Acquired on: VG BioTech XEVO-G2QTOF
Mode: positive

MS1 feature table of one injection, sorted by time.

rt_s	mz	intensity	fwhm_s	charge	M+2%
228	209.079	4.2e2	2	-	-
228	464.122	3.7e2	1	-	-
229	315.134	8.0e2	2	1	-
229	154.990	4.9e2	2	-	-
229	626.175	6.6e2	1	-	-
229	288.058	4.9e2	1	-	-
229	209.082	4.6e2	2	-	-
229	129.111	3.8e2	1	-	-
230	207.064	8.8e2	2	1	-
230	169.978	7.2e2	7	-	-
231	207.136	6.8e2	2	-	-
231	182.987	6.1e2	1	-	-
231	109.064	5.0e2	1	-	-
231	110.020	4.8e2	1	-	-
231	130.966	7.8e2	2	-	-
231	207.068	5.8e2	2	-	-
231	1343.358	3.5e2	3	-	-
231	189.094	6.1e2	2	-	-
231	442.135	3.6e2	1	-	-
231	595.162	8.8e2	2	1	-
232	207.140	7.0e2	1	-	-
232	799.340	6.3e2	1	1	-
232	126.090	4.0e2	1	-	-
232	162.095	9.8e2	2	-	-
232	126.093	4.2e2	2	-	-
232	279.171	3.5e2	1	-	-
232	463.118	5.8e2	1	-	-
233	193.085	4.1e2	1	-	-
233	310.143	3.8e2	1	-	-
233	111.022	4.3e2	1	-	-
233	1181.294	4.2e2	2	-	-
233	799.336	4.7e2	1	-	-
233	595.161	5.5e2	1	-	-
233	128.953	6.7e2	1	-	-
234	207.141	5.0e2	1	-	-
234	182.989	4.5e2	1	-	-
234	207.136	4.5e2	1	-	-
235	169.977	8.1e2	6	-	-
235	217.043	4.0e2	2	-	-
235	207.071	3.6e2	1	-	-
235	207.140	4.9e2	1	-	-
235	199.987	3.8e2	2	-	-
235	284.116	3.5e2	1	1	-
235	975.220	4.7e2	1	-	-
236	111.019	3.6e2	1	-	-
236	171.995	3.9e2	3	-	-
236	144.047	3.8e2	0	-	-
236	182.982	5.0e2	1	-	-
237	975.243	6.9e2	1	-	-
237	154.990	5.3e2	6	-	-
237	128.951	6.6e2	3	-	-
237	284.112	5.9e2	1	-	-
238	169.979	6.1e2	1	-	-
238	182.079	4.8e2	3	-	-
238	528.059	5.2e2	2	-	-
238	436.132	4.3e2	1	-	-
238	438.240	6.6e2	1	1	-
238	284.108	4.1e2	1	-	-
238	976.242	3.6e2	1	-	-
238	492.151	7.4e2	2	-	-
238	225.148	5.7e2	3	-	-
238	617.123	4.7e2	1	1	-
238	1157.311	7.0e2	1	-	-
238	147.115	3.8e2	1	-	-
238	85.029	3.6e2	3	-	-
239	436.121	8.2e2	3	-	-
239	165.131	4.3e2	1	-	-
239	129.054	7.4e2	3	-	-
239	147.044	6.3e2	4	-	-
239	149.095	4.8e2	1	-	-
239	632.082	7.3e2	3	1	-
239	725.228	8.4e2	2	1	-
239	165.127	7.8e2	3	-	-
240	189.126	4.0e2	2	-	-
240	1210.247	3.8e2	1	-	-
240	975.220	6.0e2	2	-	-
240	498.262	3.7e2	2	-	-
240	975.253	6.8e2	2	-	-
240	160.078	4.1e2	1	-	-
240	975.237	1.0e3	6	-	-
240	323.123	7.8e2	1	-	-
241	976.243	8.0e2	1	1	14
241	1157.319	4.7e2	1	-	-
241	288.062	6.3e2	1	-	-
241	324.136	4.6e2	1	-	-
241	181.120	4.1e2	1	-	-
241	674.105	3.5e2	0	-	-
241	137.059	7.8e2	3	-	-
241	130.969	4.2e2	1	-	-
241	207.062	8.1e2	2	-	-
242	145.051	1.0e3	1	-	-
242	312.135	7.2e2	1	-	-
242	976.261	4.1e2	1	-	-
242	238.073	7.1e2	1	-	-
242	207.064	5.8e2	2	-	-
242	504.197	5.6e2	1	-	-
242	581.173	7.3e2	0	-	-
242	189.045	4.2e2	1	-	-
242	144.068	4.5e2	3	-	-
242	177.049	8.2e2	2	-	-
